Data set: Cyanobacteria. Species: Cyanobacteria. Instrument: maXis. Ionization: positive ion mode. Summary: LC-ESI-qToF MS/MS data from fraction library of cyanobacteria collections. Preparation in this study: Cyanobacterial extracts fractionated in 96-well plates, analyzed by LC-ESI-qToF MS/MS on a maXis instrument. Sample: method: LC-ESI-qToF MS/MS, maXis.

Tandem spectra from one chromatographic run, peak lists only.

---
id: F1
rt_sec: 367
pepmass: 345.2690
productMz: [91.0505,139.1134,141.0684,192.9133,209.1479,214.0865,217.0843,223.0980,256.0008,259.1338,267.0417,267.0905,267.2433,280.2512,303.2372,304.1360,307.1594,313.1346,327.2275,341.9177,343.1257,343.2232]
intensity: [23,26,21,25,21,23,20,20,24,23,22,25,27,25,24,24,24,26,39,22,20,100]

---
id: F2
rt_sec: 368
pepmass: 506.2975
productMz: [164.1062,166.0479,175.1601,180.0264,189.1096,220.1768,245.9195,271.0762,279.1662,293.1353,301.1776,322.1573,326.1629,331.1558,331.3913,357.2048,366.7114,399.7429,416.7379,428.2315,467.7388,504.2520]
intensity: [36,49,45,39,38,32,38,36,36,35,37,35,40,39,36,38,40,40,40,35,37,100]

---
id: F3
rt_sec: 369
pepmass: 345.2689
productMz: [110.0648,119.0797,133.0686,137.0976,141.0660,160.1293,187.0110,208.1677,239.0650,241.0012,267.1295,277.2146,283.1570,287.1964,289.1118,302.2441,304.2471,325.2144,327.2250,331.1052,335.0567,343.2237]
intensity: [36,31,28,35,32,38,31,32,32,28,45,29,39,36,39,35,55,58,100,30,31,96]

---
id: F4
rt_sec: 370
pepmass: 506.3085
productMz: [192.1014,470.2868,504.2464]
intensity: [72,71,100]

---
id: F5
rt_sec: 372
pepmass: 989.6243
productMz: [506.2656,507.2689,508.2629,509.2661]
intensity: [100,23,26,9]

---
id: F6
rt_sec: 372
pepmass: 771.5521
productMz: [106.0643,183.0565,215.1392,245.1029,249.1580,252.9694,271.0569,304.1226,317.1659,319.0399,349.2391,351.0526,361.2486,363.1460,375.1590,393.2094,447.2585,481.2245,498.8847,506.2624,731.4279,753.4562]
intensity: [51,53,100,53,65,54,53,56,55,53,56,59,64,53,66,54,59,60,62,82,60,59]

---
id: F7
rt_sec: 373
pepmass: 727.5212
productMz: [159.0787,177.0565,177.0862,221.0580,244.1350,245.0967,265.0653,329.1676,351.1346,359.1374,365.1397,366.2063,394.2163,400.2330,422.1263,447.0818,497.2859,504.2640,511.2639,534.0693,629.0439,707.3943]
intensity: [77,80,73,87,82,75,79,80,79,80,100,80,77,80,80,75,79,79,87,93,98,80]

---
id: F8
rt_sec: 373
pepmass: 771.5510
productMz: [157.0118,161.0597,176.0433,184.0805,217.1222,253.1935,256.1024,293.2338,305.1290,310.2043,312.1701,364.2723,381.2028,506.2520,520.1743,562.1829,611.1486,653.2021,668.2817,685.2880,700.4312,754.3176]
intensity: [61,62,59,63,63,80,66,69,65,65,70,72,63,100,75,72,63,63,68,65,65,65]

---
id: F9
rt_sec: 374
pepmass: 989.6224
productMz: [506.2640,507.2657,508.2621,509.2680]
intensity: [100,27,29,9]

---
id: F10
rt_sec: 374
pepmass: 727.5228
productMz: [102.0449,109.0274,123.1132,161.0951,162.0968,211.1497,289.1859,298.1133,315.1588,341.1964,350.9138,390.2584,419.1214,421.2263,437.0641,439.1259,458.2623,493.2059,501.3311,522.7737,627.1769,666.2615]
intensity: [82,77,79,64,65,68,100,70,70,65,74,67,71,71,70,83,76,76,79,83,65,65]

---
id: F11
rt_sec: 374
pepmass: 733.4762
productMz: [115.0043,229.1272,252.1908,275.1638,289.1755,295.1794,307.1865,308.1852,331.1933,339.1997,357.1969,368.0879,392.8652,400.1603,405.2271,432.2845,506.2506,514.3810,569.3967,655.4317,730.4338,731.4642]
intensity: [17,19,18,22,100,18,75,22,19,18,21,20,18,20,27,18,22,18,23,18,21,23]

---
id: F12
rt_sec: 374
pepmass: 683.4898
productMz: [127.0390,160.9461,163.1068,177.0984,193.0571,217.0723,291.1927,301.1722,303.1370,308.0630,327.1624,341.2112,345.9918,346.7065,359.1839,371.1754,420.1120,429.1787,429.2570,484.2752,503.7668,664.1469]
intensity: [85,88,78,95,73,71,80,75,81,71,71,75,95,86,76,73,100,76,75,75,78,73]

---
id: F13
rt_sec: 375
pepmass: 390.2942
productMz: [135.0729,149.0267,174.1261,217.0984,217.1600,219.1351,224.0942,257.9268,269.0740,271.1345,279.1987,282.1024,297.1276,305.2190,311.2000,325.1099,328.1093,347.1953,374.2676,388.2148,388.2429,388.2790]
intensity: [53,84,66,57,75,79,71,56,54,81,57,71,66,54,59,75,85,71,57,100,76,54]

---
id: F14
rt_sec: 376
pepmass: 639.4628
productMz: [143.1416,147.1163,161.0648,165.0901,191.1069,192.0903,214.9198,221.0811,231.0320,263.1760,313.1942,327.2309,363.1368,383.1559,421.2144,505.2644,535.2323,546.5387,622.3721,623.3903,636.3490,637.3823]
intensity: [42,40,45,40,40,43,42,40,40,43,40,42,45,54,46,47,40,41,42,49,57,100]

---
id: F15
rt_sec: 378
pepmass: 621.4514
productMz: [151.0722,228.1886,250.2166,259.1273,265.1426,277.1378,279.1583,279.1921,280.1947,319.1552,324.1246,348.1967,349.2071,464.2033,515.1852,517.3517,560.5237,575.3516,576.3525,603.3801,619.3764,619.4420]
intensity: [17,16,15,22,17,26,34,100,15,48,15,21,22,18,17,24,20,98,42,16,17,15]

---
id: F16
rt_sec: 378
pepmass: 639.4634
productMz: [139.1322,149.0926,165.0902,181.1227,205.1581,211.0660,255.0909,257.1131,264.1811,273.1080,276.1751,292.1310,317.1441,337.1361,348.2203,363.1517,367.2106,403.2078,438.1593,553.2977,554.3032,637.3654]
intensity: [32,37,37,40,34,32,42,34,34,34,36,32,36,34,34,42,35,36,32,68,42,100]

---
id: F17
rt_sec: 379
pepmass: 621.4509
productMz: [178.0914,199.1124,231.1443,235.1382,251.1254,279.1587,279.1956,305.2088,307.1353,319.1510,320.1544,349.1980,391.2073,419.2813,559.3331,561.3398,575.3571,576.3632,577.3635,615.8226,619.4014,619.8688]
intensity: [19,20,20,21,25,23,100,42,27,77,26,38,31,19,23,19,86,43,23,23,21,21]

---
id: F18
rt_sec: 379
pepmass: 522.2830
productMz: [112.0783,154.0415,157.1044,172.0976,177.1174,189.1207,191.1816,205.1242,233.0969,236.1053,261.1047,261.2270,265.1689,279.1953,289.9552,332.2000,334.1433,360.1298,440.9218,442.5363,482.2230,520.2463]
intensity: [30,24,30,31,29,25,24,51,24,29,25,27,34,25,37,37,25,26,32,24,24,100]

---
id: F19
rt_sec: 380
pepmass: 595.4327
productMz: [116.0590,145.1033,190.1319,199.0927,215.0895,262.1508,269.2089,271.1715,279.9784,353.2632,384.2481,395.2600,401.6833,402.2020,424.7757,429.1738,474.3517,488.2652,508.2778,552.3332,567.2631,592.4047]
intensity: [54,63,57,57,67,56,61,54,57,55,70,58,55,54,79,57,54,54,58,57,63,100]

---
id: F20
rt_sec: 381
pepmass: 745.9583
productMz: [164.1087,192.1023,200.0795,308.1933,434.1730,440.2553,448.3041,452.2554,454.2478,466.2003,467.2069,486.2539,487.2541,490.2034,503.2561,503.7569,504.2585,504.7574,505.2558,505.7550,506.2528,522.2340]
intensity: [5,3,3,4,5,3,4,6,3,4,3,16,6,4,100,57,72,45,27,12,9,6]

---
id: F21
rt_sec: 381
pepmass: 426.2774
productMz: [125.0197,143.0278,152.1080,170.0402,171.0205,173.0989,188.0481,190.0450,271.1205,329.2289,352.1972,358.2469,394.2157,394.2456,395.2190,395.2595,396.2155,397.2110,397.2462,423.2464,424.2054,426.2772]
intensity: [5,5,7,13,17,4,20,8,4,4,5,5,100,31,40,11,31,16,4,8,5,11]

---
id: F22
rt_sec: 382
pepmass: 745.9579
productMz: [192.1035,210.1115,246.0903,440.2524,448.3082,452.2544,486.2516,487.2579,503.2573,503.7593,504.2561,504.7567,505.2568,505.7539,506.2572,522.2309]
intensity: [6,5,4,4,6,4,12,4,100,73,91,42,32,8,5,3]

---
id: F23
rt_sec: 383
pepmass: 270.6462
productMz: [110.0629,138.0899,148.8573,189.1669,194.1899,217.0817,220.2097,228.1108,228.2271,229.1006,231.0970,239.7489,241.1043,245.0916,249.1123,250.1037,250.1240,261.0920,261.7967,262.1200,263.2218,265.0945]
intensity: [40,45,37,34,39,38,39,36,36,33,34,40,36,51,91,62,42,34,34,100,39,34]

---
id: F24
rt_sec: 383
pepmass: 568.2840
productMz: [219.1832,234.1190,235.0298,253.0381,276.1612,294.1743,308.1870,326.2032,354.1992,362.1684,374.1975,376.1735,416.1642,434.1736,486.2540,487.2523,488.2546,522.2280,524.2171,525.2214,541.2586,566.2546]
intensity: [10,10,19,16,11,14,14,22,10,9,10,9,13,13,100,23,14,38,20,20,10,11]

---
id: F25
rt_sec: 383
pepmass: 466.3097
productMz: [91.0545,97.0657,122.0626,135.0811,145.0631,146.0662,154.0466,163.0784,196.0718,199.0539,200.0586,212.0814,230.0944,236.2063,331.1673,436.2595,436.3242,437.2566,438.2593,463.2442,463.3019,464.2454]
intensity: [15,15,14,14,35,16,14,16,14,34,15,21,38,16,17,100,17,30,22,20,21,22]

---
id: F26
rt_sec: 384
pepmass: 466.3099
productMz: [114.0949,135.0802,145.0647,155.1052,181.0406,199.0524,201.0480,207.1725,212.0836,230.0939,231.1005,278.2227,418.2611,436.2609,436.3315,437.2648,438.2582,463.2417,463.3053,464.2415,464.3022,464.7645]
intensity: [5,7,11,6,8,10,6,5,14,33,7,5,6,100,5,34,16,6,12,10,12,5]

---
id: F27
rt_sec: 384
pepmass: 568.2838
productMz: [217.0130,276.1620,326.2022,327.1987,328.7087,342.1863,396.1819,398.2046,417.1605,418.1650,434.1712,458.2612,466.2036,468.2596,486.2550,487.2527,488.2571,504.2485,522.2228,523.2371,524.2416,565.2593]
intensity: [13,11,12,17,10,10,9,10,9,10,10,14,11,11,100,35,13,15,22,16,19,9]

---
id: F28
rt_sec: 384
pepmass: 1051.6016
productMz: [326.1945,458.2577,466.2078,468.2054,486.2534,487.2562,488.2590,504.2672,505.2677,506.2637,507.2764,508.2533,522.2287,524.2213,565.2418,566.2215,568.2355,569.2394,570.2315,571.2399,572.2328,574.2609]
intensity: [6,7,9,10,100,25,8,11,5,65,9,7,19,15,7,9,89,24,42,6,7,9]

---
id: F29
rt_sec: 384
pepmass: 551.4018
productMz: [109.0982,119.0949,128.0640,137.0929,159.1136,185.0730,192.0970,195.1057,209.1536,215.0922,272.0272,306.1835,306.6817,425.2018,451.2057,456.2500,457.7091,465.2519,503.2477,506.2762,548.2003,549.2111]
intensity: [45,64,52,45,46,61,49,46,56,100,53,62,76,57,56,51,55,73,55,47,62,68]

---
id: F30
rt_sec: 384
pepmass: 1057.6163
productMz: [486.2541,487.2526,506.2642,507.2661,508.2628,509.2621,524.2241,568.2310,570.2325,571.2318,572.2243,572.2569,574.2538,575.2535]
intensity: [10,11,100,33,34,11,4,9,9,5,3,3,6,4]

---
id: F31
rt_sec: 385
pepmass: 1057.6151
productMz: [486.2509,487.2589,506.2640,507.2676,508.2633,509.2650,568.2294,569.2339,570.2284,571.2296,572.2385,574.2468]
intensity: [12,5,100,24,34,8,7,4,11,4,5,5]

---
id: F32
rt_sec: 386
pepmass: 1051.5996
productMz: [123.0866,458.2575,459.2603,466.2014,476.2215,486.2526,487.2520,488.2615,503.2487,504.2170,504.2601,506.2638,507.2657,508.2597,522.2261,523.2332,524.2247,564.2135,568.2327,569.2364,570.2311,571.2291]
intensity: [8,14,12,14,7,95,44,11,7,9,12,74,15,9,36,10,14,7,100,42,50,16]

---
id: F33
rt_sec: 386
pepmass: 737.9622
productMz: [395.2392,445.2310,446.2183,470.2478,484.2850,485.2827,494.7448,495.2607,495.7592,496.2559,496.7666,497.2590,497.7573,503.2583,503.7492,504.2489,504.7585,505.2417,513.2315,522.1821,562.2911,734.4078]
intensity: [9,11,9,11,11,13,9,83,36,100,70,35,23,13,11,13,15,10,10,10,9,11]

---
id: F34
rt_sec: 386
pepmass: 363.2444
productMz: [93.0762,137.1090,149.0195,150.0245,150.0879,153.0720,158.9678,193.1496,208.1243,222.1445,236.1352,262.0793,262.1244,262.1953,271.1741,289.1880,306.0543,311.2390,325.2107,334.2660,346.2748,361.2356]
intensity: [54,56,57,43,50,44,49,100,65,42,39,39,47,50,36,48,46,36,39,42,66,61]

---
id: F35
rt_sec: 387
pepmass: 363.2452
productMz: [99.0420,158.9630,168.0593,170.7946,192.1429,193.1151,193.1454,196.0687,208.1321,222.1486,251.0421,262.1281,262.2022,263.8934,311.2500,315.3218,325.2076,331.2235,346.2721,347.2776,347.3112,361.2314]
intensity: [55,42,40,63,41,41,76,40,52,56,46,56,63,69,53,45,36,37,100,32,37,72]

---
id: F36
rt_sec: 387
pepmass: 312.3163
productMz: [170.1517,207.1750,236.1356,280.2639,281.2654,282.2776]
intensity: [7,4,3,100,11,5]

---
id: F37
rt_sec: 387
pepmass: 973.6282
productMz: [454.2506,484.2841,486.2817,490.2696,491.2718,492.2684,493.2711,506.2653,507.2678,508.2638,509.2662]
intensity: [3,5,4,54,14,22,7,100,22,26,7]

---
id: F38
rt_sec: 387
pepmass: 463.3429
productMz: [102.9698,134.0965,143.0240,171.0340,179.0010,181.1228,181.9996,188.0490,199.0459,211.0005,219.0930,235.1093,242.9742,244.9781,253.1010,353.1058,377.1990,380.2248,426.2285,434.0329,436.2615,461.0559]
intensity: [31,67,25,23,33,23,23,40,27,25,100,23,49,36,25,24,40,26,24,24,39,28]

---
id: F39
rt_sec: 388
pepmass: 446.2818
productMz: [122.0581,123.1179,152.1039,155.1376,176.1018,214.0837,231.7498,236.1939,249.0472,259.0508,282.1569,282.3274,318.9936,361.1160,394.2511,395.2602,409.2325,426.2823,427.2699,428.2695,431.2682,443.2397]
intensity: [42,45,64,43,43,47,44,39,42,38,44,49,38,39,100,79,39,55,50,57,44,45]

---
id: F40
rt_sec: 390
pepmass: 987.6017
productMz: [504.2498,505.2522,506.2540,507.2586,508.2604]
intensity: [100,24,32,9,8]

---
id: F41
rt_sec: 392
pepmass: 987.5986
productMz: [504.2479,505.2511,506.2575,507.2593,508.2609]
intensity: [100,29,65,15,14]

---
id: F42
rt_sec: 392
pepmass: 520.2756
productMz: [146.0607,167.0259,182.0447,186.0918,213.1319,228.1188,239.1258,285.0413,287.0910,287.2023,301.2131,352.1593,367.6827,394.1672,396.7078,412.3487,432.2300,442.7145,450.2455,480.6987,501.3881,517.3652]
intensity: [62,57,58,67,86,68,61,82,61,57,78,64,100,65,58,61,71,61,71,65,61,61]

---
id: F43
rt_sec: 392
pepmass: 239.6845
productMz: [137.0715,143.0723,152.0051,154.1112,163.0862,163.1141,165.1028,196.0960,197.0251,203.1121,204.1129,205.1110,211.0915,217.1069,218.1337,222.1412,224.0822,225.1430,226.1514,227.0831,227.1352,232.1096]
intensity: [32,25,26,38,25,22,35,24,25,27,26,24,24,26,39,26,26,100,28,26,35,31]

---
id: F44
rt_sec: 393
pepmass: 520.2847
productMz: [136.0740,149.0948,150.1536,160.0686,171.1013,175.0834,207.1578,209.0698,291.1891,348.7100,371.3860,406.2136,432.2179,463.2596,464.2110,465.1719,482.0587,483.2680,487.2879,498.5008,517.3080,518.2733]
intensity: [46,43,57,43,50,54,46,49,44,49,46,43,100,46,48,46,52,44,55,68,55,51]

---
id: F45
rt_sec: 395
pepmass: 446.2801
productMz: [147.1187,148.0712,159.0757,187.0760,212.0818,214.9927,256.1182,301.0823,308.2271,333.2518,335.2274,336.1462,348.2682,369.0391,369.9495,375.2505,416.0226,418.2610,437.3635,444.1735,444.2267,444.3019]
intensity: [8,8,8,8,7,7,12,7,8,8,8,7,8,8,9,12,8,15,7,8,100,8]

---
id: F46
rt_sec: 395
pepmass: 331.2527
productMz: [62.0939,115.0384,132.9996,141.0966,142.9083,156.8946,159.0807,170.1058,182.0289,221.0899,227.1913,266.1023,267.1616,272.2074,280.9275,288.8914,289.1079,293.1792,299.2034,301.2274,311.9907,329.1883]
intensity: [75,92,75,77,100,98,75,79,88,71,83,83,85,67,67,67,85,81,81,83,69,69]

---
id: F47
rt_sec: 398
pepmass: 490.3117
productMz: [110.0688,123.0513,145.0705,146.0743,147.1042,174.0896,184.0724,192.1068,195.1166,237.1102,239.2185,330.8477,388.3344,398.3669,436.2765,455.2539,456.2577,457.2794,472.2654,487.2783,488.2588,488.3359]
intensity: [33,31,26,43,27,25,29,25,25,26,25,35,29,25,45,100,46,24,29,41,40,32]

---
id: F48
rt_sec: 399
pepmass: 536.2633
productMz: [123.1110,165.0466,174.0870,206.1167,256.1182,338.3535,357.2909,380.2126,385.2308,400.2755,424.2375,436.2584,437.2639,438.2558,464.2573,465.2495,479.9188,501.2329,502.3103,531.0002,533.1852,534.2853]
intensity: [9,9,9,10,9,9,10,10,10,14,10,100,26,27,15,9,10,9,16,10,12,15]

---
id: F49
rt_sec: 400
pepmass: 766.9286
productMz: [270.3152,271.3206,370.2352,432.1931,466.2343,467.2368,468.2371,476.1862,494.2017,495.1947,498.2606,499.2661,500.2578,508.2064,517.2354,517.7386,518.2351,518.7383,519.2345,519.7353,520.2366,572.1860]
intensity: [18,5,7,8,26,8,8,8,6,5,20,7,12,5,100,60,69,40,24,8,9,5]

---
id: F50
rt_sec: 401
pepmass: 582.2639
productMz: [148.0495,236.1262,251.1395,270.3196,294.1749,312.1842,313.1855,331.1990,342.1483,344.1401,360.1625,396.2132,400.1773,400.2320,402.2211,432.1930,433.2024,434.1877,440.2041,538.2034,580.0928,580.2576]
intensity: [19,18,18,46,25,28,29,26,45,26,23,23,21,21,24,100,29,25,22,18,21,29]

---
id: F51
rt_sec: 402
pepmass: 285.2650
productMz: [95.0915,111.0796,113.1445,119.0818,134.1081,149.9880,158.1084,159.1193,161.1355,169.1041,172.1234,173.0462,173.1640,195.1195,203.1392,215.1445,215.1971,222.0675,243.1745,254.1127,267.2090,271.1185]
intensity: [57,77,58,95,59,56,58,58,58,77,56,56,61,60,56,63,59,79,80,57,100,57]

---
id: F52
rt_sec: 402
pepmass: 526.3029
productMz: [118.0676,147.0410,155.0252,164.0738,165.0755,182.0370,183.0210,189.1597,221.1107,236.1231,260.0682,267.1617,278.1361,370.2396,466.2342,467.2339,468.2355,469.2338,518.8998,523.2453,523.6041,524.2473]
intensity: [5,5,9,11,5,7,14,7,11,5,6,5,5,6,30,7,20,10,5,100,5,26]

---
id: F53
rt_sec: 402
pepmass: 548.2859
productMz: [95.0837,129.0318,172.9441,187.1535,228.1313,243.2118,260.0762,288.9727,314.0717,330.2943,335.1110,340.1937,385.8718,392.2265,417.2251,488.2114,490.2211,510.2237,516.2830,516.3301,517.2013,531.2389]
intensity: [21,21,26,29,21,28,27,22,24,21,23,21,22,22,27,100,57,24,21,24,23,30]

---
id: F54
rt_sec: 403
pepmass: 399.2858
productMz: [93.0743,144.0834,161.1151,166.0809,172.9832,178.0635,210.9847,226.2623,227.1162,241.2757,271.1563,272.1777,287.3071,294.0485,321.2393,331.2260,332.2184,337.2122,339.2302,340.2362,344.1948,378.2050]
intensity: [25,42,30,26,27,31,34,36,24,26,27,25,26,23,30,100,36,24,94,31,23,25]

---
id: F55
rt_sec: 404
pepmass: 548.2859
productMz: [109.0689,193.0981,200.0986,205.0950,210.0377,225.0934,225.1800,277.0417,285.1793,291.1971,310.0743,364.7317,396.7517,407.2129,441.7775,488.2194,489.2271,490.2152,511.7572,531.0090,534.3389,536.2220]
intensity: [33,28,28,31,25,26,27,29,26,50,26,29,27,31,28,100,43,43,40,26,28,31]

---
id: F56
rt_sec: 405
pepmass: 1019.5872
productMz: [520.2444,521.2480,522.2425,523.2421]
intensity: [100,30,36,11]

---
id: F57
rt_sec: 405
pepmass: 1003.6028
productMz: [504.2511,506.2635,507.2658,508.2624,509.2629,520.2416,521.2474,522.2401,523.2410]
intensity: [7,100,27,32,8,36,9,10,4]

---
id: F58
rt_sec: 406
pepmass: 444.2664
productMz: [121.0659,145.0931,148.0782,166.0833,200.0956,204.0595,264.1060,267.9685,270.3158,277.2170,281.1606,316.1757,342.2037,392.2730,407.2404,408.2325,409.2342,410.2250,411.2352,417.2121,442.2592,442.3081]
intensity: [21,23,22,25,21,25,27,20,26,21,23,27,21,22,27,68,100,93,27,22,22,25]

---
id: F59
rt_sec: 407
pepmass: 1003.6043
productMz: [504.2470,506.2631,507.2679,508.2622,509.2654,520.2430,521.2473,522.2387]
intensity: [6,100,35,29,8,31,7,13]

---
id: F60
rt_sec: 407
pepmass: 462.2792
productMz: [125.0994,132.1036,155.0974,167.1494,207.1721,219.0969,243.1494,267.1353,291.1482,304.9445,337.1584,352.6638,370.2439,391.7847,395.1399,428.2467,434.2504,435.6626,443.1252,444.1815,460.2095,460.2573]
intensity: [6,7,6,6,7,6,6,6,6,7,9,6,6,6,6,8,9,6,6,6,8,100]
